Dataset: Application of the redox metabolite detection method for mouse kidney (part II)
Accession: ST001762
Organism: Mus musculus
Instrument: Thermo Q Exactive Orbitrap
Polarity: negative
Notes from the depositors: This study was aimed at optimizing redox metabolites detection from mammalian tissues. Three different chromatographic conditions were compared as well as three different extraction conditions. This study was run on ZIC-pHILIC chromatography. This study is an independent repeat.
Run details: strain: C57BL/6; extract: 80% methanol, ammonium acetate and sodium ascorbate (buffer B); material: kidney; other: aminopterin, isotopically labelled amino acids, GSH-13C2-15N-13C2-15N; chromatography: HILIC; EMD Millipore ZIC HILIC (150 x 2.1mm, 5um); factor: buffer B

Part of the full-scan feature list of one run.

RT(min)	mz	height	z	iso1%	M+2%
6.25	86.000	1.2e5	-	-	-
6.25	408.061	1.2e5	-	-	-
6.25	418.184	1.1e5	1	22	-
6.25	141.019	8.9e4	-	-	-
6.25	391.155	8.2e4	1	11	-
6.28	147.030	4.7e5	-	-	-
6.28	148.986	2.9e5	-	-	-
6.28	338.073	2.2e5	-	-	-
6.28	126.987	2.1e5	-	-	-
6.28	173.057	1.5e5	-	-	-
6.28	366.105	1.2e5	1	23	-
6.28	116.934	1.2e5	-	-	-
6.28	215.092	1.1e5	-	-	-
6.28	143.035	1.0e5	-	-	-
6.28	96.985	9.2e4	-	-	-
6.28	341.037	7.8e4	-	-	-
6.28	397.039	7.5e4	-	-	-
6.30	76.970	6.3e5	-	-	-
6.30	317.019	3.0e5	1	16	-
6.30	125.995	8.0e4	-	-	-
6.30	239.060	7.9e4	-	-	-
6.30	253.047	7.4e4	-	-	-
6.32	361.042	3.0e5	-	-	-
6.32	137.036	2.4e5	-	-	-
6.32	236.005	1.7e5	1	5	-
6.32	205.160	1.4e5	-	-	-
6.32	284.125	1.1e5	-	-	-
6.32	167.035	9.1e4	-	-	-
6.35	373.055	4.3e5	1	14	-
6.35	250.020	1.1e5	-	-	-
6.35	230.103	8.4e4	-	-	-
6.37	200.020	3.3e5	-	-	-
6.37	203.020	8.4e4	-	-	-
6.37	359.027	7.8e4	-	-	-
6.37	265.093	7.3e4	-	-	-
6.37	291.029	7.0e4	-	-	-
6.40	189.077	7.9e4	-	-	-
6.40	228.993	7.9e4	-	-	-
6.40	116.929	7.4e4	-	-	-
6.42	378.053	2.7e5	-	-	-
6.42	226.996	2.0e5	-	-	-
6.45	154.051	2.6e5	-	-	-
6.45	207.051	1.5e5	-	-	-
6.45	228.999	1.3e5	-	-	-
6.45	216.099	1.2e5	-	-	-
6.45	110.985	9.9e4	-	-	-
6.47	161.009	1.8e5	-	-	-
6.47	464.189	1.4e5	1	26	-
6.47	359.039	1.3e5	1	16	-
6.47	383.047	1.2e5	-	-	-
6.47	836.156	1.1e5	-	-	-
6.47	102.020	8.5e4	-	-	-
6.50	421.183	3.7e5	1	24	-
6.50	221.067	2.7e5	1	16	-
6.50	199.098	2.2e5	-	-	-
6.50	358.988	1.8e5	1	23	-
6.50	246.996	1.3e5	-	-	-
6.50	293.997	9.7e4	-	-	-
6.50	393.034	8.5e4	1	22	-
6.50	222.978	7.6e4	-	-	-
6.50	288.996	7.3e4	-	-	-
6.52	207.004	5.1e5	-	-	-
6.52	258.044	8.0e4	-	-	-
6.52	429.092	7.8e4	-	-	-
6.54	372.971	9.0e4	-	-	-
6.55	406.113	3.8e5	1	13	-
6.55	158.046	1.5e5	-	-	-
6.55	99.045	1.1e5	-	-	-
6.55	157.572	9.9e4	-	-	-
6.55	457.157	9.3e4	1	25	-
6.55	125.900	9.0e4	-	-	-
6.57	418.073	7.0e4	-	-	-
6.57	242.078	5.7e5	-	-	-
6.57	143.035	1.1e5	-	-	-
6.57	138.942	1.0e5	-	-	-
6.60	417.572	2.3e5	1	11	-
6.60	185.043	1.2e5	-	-	-
6.60	145.062	7.8e4	-	-	-
6.62	189.088	6.4e5	-	-	-
6.62	217.108	6.3e5	1	13	-
6.62	337.056	3.4e5	1	11	-
6.62	404.168	8.5e4	-	-	-
6.62	243.081	7.6e4	-	-	-
6.62	100.040	7.3e4	-	-	-
6.65	316.152	4.0e5	-	-	-
6.65	350.110	1.3e5	-	-	-
6.65	372.117	1.2e5	-	-	-
6.65	223.046	8.0e4	-	-	-
6.65	267.099	7.6e4	-	-	-
6.67	95.980	4.5e5	-	-	-
6.67	293.114	3.5e5	1	18	-
6.67	260.133	1.4e5	-	-	-
6.67	151.032	1.1e5	-	-	-
6.67	171.066	1.0e5	-	-	-
6.67	132.030	8.9e4	-	-	-
6.70	294.994	3.3e5	1	5	-
6.70	122.968	2.7e5	-	-	-
6.70	343.054	1.5e5	-	-	-
6.70	223.028	1.2e5	-	-	-
6.70	380.157	1.1e5	-	-	-
6.70	265.044	8.9e4	-	-	-
6.72	244.065	1.9e5	1	16	-
6.72	222.098	1.8e5	1	11	-
6.72	228.124	1.5e5	-	-	-
6.72	151.019	1.4e5	-	-	-
6.72	108.050	8.8e4	-	-	-
6.72	252.993	7.3e4	-	-	-
6.75	213.001	2.3e5	-	-	-
6.75	155.108	1.3e5	-	-	-
6.75	180.034	1.3e5	-	-	-
6.77	187.098	5.3e5	-	-	-
6.77	303.060	3.7e5	-	-	-
6.77	96.977	3.1e5	-	-	-
6.77	151.020	1.7e5	-	-	-
6.77	299.136	1.5e5	1	16	-
6.77	213.077	9.5e4	-	-	-
6.77	249.007	9.2e4	-	-	-
6.77	235.008	8.4e4	-	-	-
6.77	113.061	7.7e4	-	-	-
6.79	325.042	4.3e5	1	14	4
6.79	152.023	4.0e5	-	-	-
6.79	146.082	1.6e5	-	-	-
6.79	108.020	1.4e5	-	-	-
6.79	150.042	1.4e5	-	-	-
6.79	151.034	1.3e5	-	-	-
6.79	366.980	8.8e4	-	-	-
6.82	116.072	5.8e5	-	-	-
6.82	149.046	3.6e5	-	-	-
6.82	192.034	1.5e5	-	-	-
6.82	249.055	7.5e4	-	-	-
6.84	125.900	8.5e4	-	-	-
6.84	397.066	7.3e4	-	-	-
6.86	345.023	4.3e5	-	-	-
6.87	233.030	1.7e5	1	18	-
6.87	364.982	1.6e5	-	-	-
6.87	239.959	1.2e5	-	-	-
6.87	93.045	1.1e5	-	-	-
6.87	348.994	7.7e4	-	-	-
6.89	173.057	4.8e5	-	-	-
6.89	214.022	2.5e5	-	-	-
6.89	327.012	1.8e5	-	-	-
6.89	185.082	8.6e4	-	-	-
6.89	160.025	8.0e4	-	-	-
6.92	328.981	1.0e5	-	-	-
6.94	280.942	1.0e5	-	-	-
6.94	181.037	7.6e4	-	-	-
6.97	153.999	3.6e5	-	-	-
6.97	214.970	1.7e5	-	-	-
6.97	135.031	1.2e5	-	-	-
6.97	102.056	1.2e5	-	-	-
6.97	155.000	1.0e5	-	-	-
6.99	105.019	6.9e5	-	-	-
6.99	174.978	4.8e5	-	-	-
6.99	374.086	2.2e5	1	13	-
6.99	326.961	2.1e5	1	10	-
6.99	143.046	1.5e5	-	-	-
6.99	107.934	1.3e5	-	-	-
6.99	387.082	1.2e5	1	18	-
6.99	209.030	1.2e5	-	-	-
6.99	298.093	8.7e4	-	-	-
7.02	140.978	1.4e5	-	-	-
7.02	219.099	9.1e4	-	-	-
7.04	302.161	2.6e5	1	18	-
7.04	233.078	1.8e5	1	11	-
7.04	128.072	1.5e5	-	-	-
7.06	296.074	9.1e4	-	-	-
7.07	95.980	4.4e5	-	-	-
7.07	175.072	4.1e5	-	-	-
7.07	393.083	3.4e5	1	18	44
7.07	287.993	2.1e5	-	-	-
7.07	132.067	1.5e5	-	-	-
7.07	242.008	1.2e5	-	-	-
7.07	125.900	7.3e4	-	-	-
7.09	285.998	4.7e5	-	-	-
7.09	283.078	3.7e5	1	12	22
7.09	117.075	2.9e5	-	-	-
7.09	122.086	2.2e5	-	-	-
7.09	215.093	1.7e5	-	-	-
7.09	173.958	1.2e5	-	-	-
7.09	204.913	1.1e5	-	-	-
7.09	206.950	8.7e4	-	-	-
7.09	338.109	7.8e4	-	-	-
7.09	298.914	7.4e4	-	-	-
7.12	174.077	1.2e5	-	-	-
7.12	122.976	7.3e4	-	-	-
7.14	237.041	9.5e4	-	-	-
7.14	304.067	8.9e4	-	-	-
7.17	96.977	3.0e5	-	-	-
7.17	177.040	2.6e5	-	-	-
7.17	217.035	2.5e5	-	-	-
7.17	174.072	1.4e5	-	-	-
7.17	308.081	1.1e5	-	-	-
7.17	145.062	7.1e4	-	-	-
7.19	349.151	1.8e5	1	22	-
7.19	242.080	6.9e5	1	5	-
7.19	234.008	4.0e5	1	6	-
7.19	807.139	1.3e5	-	-	-
7.19	156.943	1.2e5	-	-	-
7.19	235.954	1.0e5	-	-	-
7.19	274.130	8.4e4	-	-	-
7.19	787.162	8.2e4	-	-	-
7.22	455.098	3.1e5	-	-	-
7.22	243.992	8.3e4	-	-	-
7.24	806.136	3.4e5	-	-	-
7.24	392.574	3.1e5	-	-	-
7.24	227.045	1.6e5	2	27	-
7.24	285.974	1.4e5	-	-	-
7.24	410.564	1.2e5	-	-	-
7.24	170.997	7.2e4	-	-	-
7.27	828.118	1.1e5	-	-	-
7.27	87.129	9.7e4	-	-	-
7.29	286.970	5.5e5	-	-	-
7.29	253.002	1.7e5	-	-	-
7.29	305.980	1.7e5	-	-	-
7.29	283.088	1.7e5	-	-	-
7.29	437.087	1.4e5	1	24	-
7.29	87.131	1.2e5	-	-	-
7.29	330.979	8.3e4	-	-	-
7.31	218.035	5.8e5	1	5	31
7.31	179.056	4.9e5	-	-	-
7.31	207.997	3.5e5	-	-	-
7.31	303.985	3.4e5	-	-	-
7.31	195.571	3.2e5	2	14	-
7.31	233.030	2.5e5	1	20	-
7.31	302.055	1.9e5	-	-	-
7.31	119.035	1.4e5	-	-	-
7.31	240.015	1.1e5	-	-	-
7.31	212.024	1.1e5	-	-	-
7.31	306.978	9.4e4	1	6	-
7.31	279.036	7.6e4	-	-	-
7.31	396.152	7.6e4	-	-	-
7.31	253.093	7.3e4	-	-	-
7.34	326.110	2.1e5	-	-	-
7.34	189.077	1.0e5	-	-	-
7.34	432.085	9.1e4	2	46	-
7.34	414.132	8.8e4	-	-	-
7.34	255.032	8.2e4	-	-	-
7.34	346.056	7.4e4	-	-	-
7.34	127.040	7.1e4	-	-	-
7.36	265.074	5.6e5	1	9	-
7.36	204.030	2.1e5	-	-	-
7.36	278.985	2.0e5	-	-	-
7.36	352.089	8.4e4	-	-	-
7.39	302.136	5.5e5	1	14	-
7.39	297.047	3.6e5	-	-	-
7.39	149.046	3.1e5	-	-	-
7.39	150.564	9.9e4	-	-	-
7.41	330.047	6.2e5	-	-	-
7.41	277.057	1.3e5	-	-	-
7.41	264.077	1.3e5	-	-	-
7.41	245.078	1.0e5	-	-	-
7.41	354.032	8.3e4	-	-	-
7.41	305.011	7.1e4	-	-	-
7.43	267.108	1.1e5	-	-	-
7.44	88.040	4.3e5	-	-	-
7.44	131.046	3.5e5	-	-	-
7.44	586.097	3.0e5	-	-	-
7.44	157.087	2.4e5	-	-	-
7.44	292.544	1.7e5	2	30	-
7.44	189.041	7.2e4	-	-	-
7.46	120.070	1.5e5	-	-	-
7.49	202.049	3.6e5	-	-	-
7.49	300.040	3.2e5	-	-	-
7.49	96.978	2.6e5	-	-	-
7.49	154.947	1.4e5	-	-	-
7.49	142.015	1.4e5	-	-	-
7.49	261.025	9.0e4	-	-	-
7.51	308.013	8.4e4	-	-	-
7.51	190.036	4.0e5	-	-	-
7.51	167.852	1.2e5	-	-	-
7.51	258.921	1.2e5	-	-	-
7.51	383.123	7.6e4	1	23	-
7.54	190.094	4.6e5	-	-	-
7.54	187.109	4.4e5	1	11	-
7.54	122.968	2.8e5	-	-	-
7.54	130.015	2.7e5	-	-	-
7.54	188.939	2.0e5	-	-	-
7.54	169.850	1.9e5	-	-	-
7.54	273.029	1.9e5	-	-	-
7.54	242.041	1.7e5	-	-	-
7.54	216.099	8.9e4	-	-	-
7.54	224.763	8.8e4	-	-	-
7.54	174.955	7.0e4	-	-	-
7.56	88.004	4.0e5	-	-	-
7.56	222.765	1.1e5	-	-	-
7.56	141.092	1.0e5	-	-	-
7.56	400.155	9.9e4	-	-	-
7.56	276.932	7.5e4	-	-	-
7.59	185.082	1.5e5	-	-	-
7.59	159.066	1.2e5	-	-	-
7.59	228.932	1.2e5	-	-	-
7.59	295.084	1.0e5	-	-	-
7.61	80.917	4.8e5	-	-	-
7.61	289.104	3.5e5	1	16	-
7.61	252.884	2.6e5	-	-	-
7.61	198.954	1.1e5	-	-	-
7.61	273.146	9.6e4	1	17	-
7.61	132.030	9.1e4	-	-	-
7.61	418.184	8.5e4	-	-	-
7.61	347.135	7.9e4	1	22	-
7.61	198.041	7.6e4	-	-	-
7.63	254.882	2.6e5	-	-	-
7.64	78.919	4.6e5	-	-	-
7.64	270.946	4.2e5	1	8	102
7.64	308.995	1.3e5	-	-	-
7.66	300.009	5.9e5	1	9	99
7.66	217.119	2.1e5	-	-	-
7.66	140.919	1.8e5	-	-	-
7.66	142.917	1.6e5	-	-	-
7.66	178.815	1.5e5	-	-	-
7.66	232.925	1.2e5	-	-	-
7.69	80.917	4.8e5	-	-	-
7.69	287.052	3.2e5	-	-	-
7.69	141.067	2.7e5	-	-	-
7.69	189.003	1.2e5	-	-	-
7.69	286.912	1.1e5	-	-	-
7.69	125.900	1.1e5	-	-	-
7.69	209.934	1.0e5	-	-	-
7.69	176.817	1.0e5	-	-	-
7.69	180.813	8.0e4	-	-	-
7.69	180.926	7.1e4	-	-	-
7.71	277.086	3.2e5	-	-	-
7.71	248.945	1.8e5	-	-	-
7.71	136.863	1.3e5	-	-	-
7.71	228.088	1.1e5	-	-	-
7.74	210.932	3.6e5	-	-	-
7.74	175.061	3.5e5	-	-	-
7.74	316.004	2.2e5	1	12	99
7.74	168.836	1.0e5	-	-	-
7.74	312.909	7.4e4	1	30	-
7.76	330.919	1.6e5	1	31	43
7.76	336.054	1.2e5	-	-	-
7.76	258.056	5.1e5	1	14	-
7.76	274.051	2.6e5	1	4	-
7.76	224.980	2.0e5	-	-	-
7.76	246.947	1.7e5	-	-	-
7.76	170.833	1.4e5	-	-	-
7.76	260.980	1.3e5	-	-	-
7.76	269.070	1.1e5	-	-	-
7.76	226.013	9.3e4	-	-	-
7.78	359.049	1.2e5	-	-	-
7.79	133.014	7.0e5	-	-	-
7.79	202.036	2.5e5	-	-	-
7.79	159.078	2.2e5	-	-	-
7.79	142.999	2.1e5	-	-	-
7.79	240.051	1.9e5	-	-	-
7.79	257.063	1.7e5	-	-	-
7.79	258.982	1.4e5	-	-	-
7.79	217.108	1.1e5	-	-	-
7.79	301.043	1.1e5	-	-	-
7.79	202.998	7.8e4	-	-	-
7.79	226.977	7.6e4	-	-	-
7.79	160.842	7.1e4	-	-	-
7.81	92.928	2.5e5	-	-	-
7.81	331.053	2.4e5	1	11	-
7.81	94.925	2.2e5	-	-	-
7.81	334.992	2.2e5	1	19	-
7.81	168.018	2.0e5	-	-	-
7.81	254.033	9.7e4	-	-	-
7.81	332.147	9.5e4	-	-	-
7.83	356.120	6.3e5	1	11	2
7.83	369.099	5.4e5	1	17	2
7.83	132.868	5.0e5	-	-	-
7.83	201.052	4.6e5	-	-	-
7.83	103.004	3.2e5	-	-	-
7.83	134.865	2.5e5	-	-	-
7.83	216.954	1.6e5	-	-	-
7.83	300.120	8.2e4	-	-	-
7.83	205.083	7.3e4	-	-	-
7.85	372.115	2.4e5	-	-	-
7.86	117.019	4.2e5	-	-	-
7.86	322.083	2.0e5	-	-	-
7.86	288.145	1.9e5	1	22	-
7.86	393.157	1.6e5	-	-	-
7.86	307.048	1.3e5	-	-	-
7.86	249.042	1.2e5	-	-	-
7.86	319.140	1.0e5	1	7	-
7.86	236.078	9.2e4	-	-	-
7.86	256.030	8.6e4	-	-	-
7.86	248.060	7.7e4	-	-	-
7.86	258.135	7.7e4	-	-	-
7.88	99.045	1.8e5	-	-	-
7.88	83.014	1.6e5	-	-	-
7.88	214.956	1.2e5	-	-	-
7.88	246.057	8.0e4	-	-	-
7.88	395.154	7.7e4	-	-	-
7.88	228.205	7.3e4	-	-	-
7.91	197.078	2.6e5	-	-	-
7.91	195.811	2.3e5	-	-	-
7.91	255.032	2.1e5	-	-	-
7.91	350.073	1.8e5	-	-	-
7.91	71.014	1.8e5	-	-	-
7.91	74.962	1.6e5	-	-	-
7.91	242.115	1.5e5	1	4	-
7.91	305.045	1.1e5	-	-	-
7.91	260.041	8.0e4	-	-	-
7.91	450.174	7.4e4	-	-	-
7.93	220.119	2.5e5	-	-	-
7.93	325.041	1.6e5	-	-	-
7.93	357.180	1.6e5	-	-	-
